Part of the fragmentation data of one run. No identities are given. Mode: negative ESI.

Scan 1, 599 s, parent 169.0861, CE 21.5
62.173 (10), 68.709 (9), 70.208 (75), 71.201 (6), 125.096 (100), 154.330 (9), 169.086 (23)

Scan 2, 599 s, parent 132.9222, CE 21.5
100.925 (1), 100.932 (6), 115.919 (100), 116.920 (4), 132.922 (21)

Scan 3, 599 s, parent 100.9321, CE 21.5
69.951 (1), 69.955 (7), 100.932 (100)

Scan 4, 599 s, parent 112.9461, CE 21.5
59.049 (1), 68.994 (100), 70.333 (2)

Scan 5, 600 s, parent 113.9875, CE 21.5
68.994 (100), 69.998 (82), 97.930 (11), 113.988 (16)

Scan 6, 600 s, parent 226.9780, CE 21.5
68.994 (7), 71.031 (6), 94.912 (1), 99.909 (1), 112.984 (100), 124.948 (1), 129.963 (1), 169.902 (1)

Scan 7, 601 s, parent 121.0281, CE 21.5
61.578 (3), 61.711 (3), 67.518 (4), 71.138 (5), 71.142 (12), 121.028 (100)

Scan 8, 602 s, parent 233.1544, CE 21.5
50.953 (2), 59.993 (1), 69.990 (2), 188.942 (2), 233.154 (100)

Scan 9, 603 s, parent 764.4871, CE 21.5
62.926 (2), 68.923 (50), 68.927 (7), 84.941 (3), 84.946 (6), 190.915 (2), 277.217 (71), 279.233 (76), 367.977 (2), 413.208 (3), 415.225 (5), 504.269 (3), 761.325 (2), 764.488 (100)

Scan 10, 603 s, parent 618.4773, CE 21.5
206.879 (2), 363.939 (2), 586.164 (2), 618.477 (100)

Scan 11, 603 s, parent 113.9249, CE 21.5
53.031 (2), 59.008 (2), 68.994 (86), 69.998 (77), 97.930 (11), 111.902 (2), 113.925 (100)

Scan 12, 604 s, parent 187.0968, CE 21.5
97.930 (6), 99.924 (6), 113.925 (11), 125.096 (34), 142.897 (7), 143.898 (13), 158.892 (16), 159.893 (20), 187.097 (100)

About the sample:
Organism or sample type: Solanum lycopersicum
Mass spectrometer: Thermo Q Exactive Plus Orbitrap
Preparation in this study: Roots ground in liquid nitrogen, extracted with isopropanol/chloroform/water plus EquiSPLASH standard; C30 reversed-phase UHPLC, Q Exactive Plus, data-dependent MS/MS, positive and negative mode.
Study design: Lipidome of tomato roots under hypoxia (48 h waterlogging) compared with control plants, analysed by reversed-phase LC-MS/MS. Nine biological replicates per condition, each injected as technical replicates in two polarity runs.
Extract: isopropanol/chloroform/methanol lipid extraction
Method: C30 reversed phase, negative mode
Material: roots
Strain: Moneymaker
Treatment: hypoxia (48 h waterlogging)
Title: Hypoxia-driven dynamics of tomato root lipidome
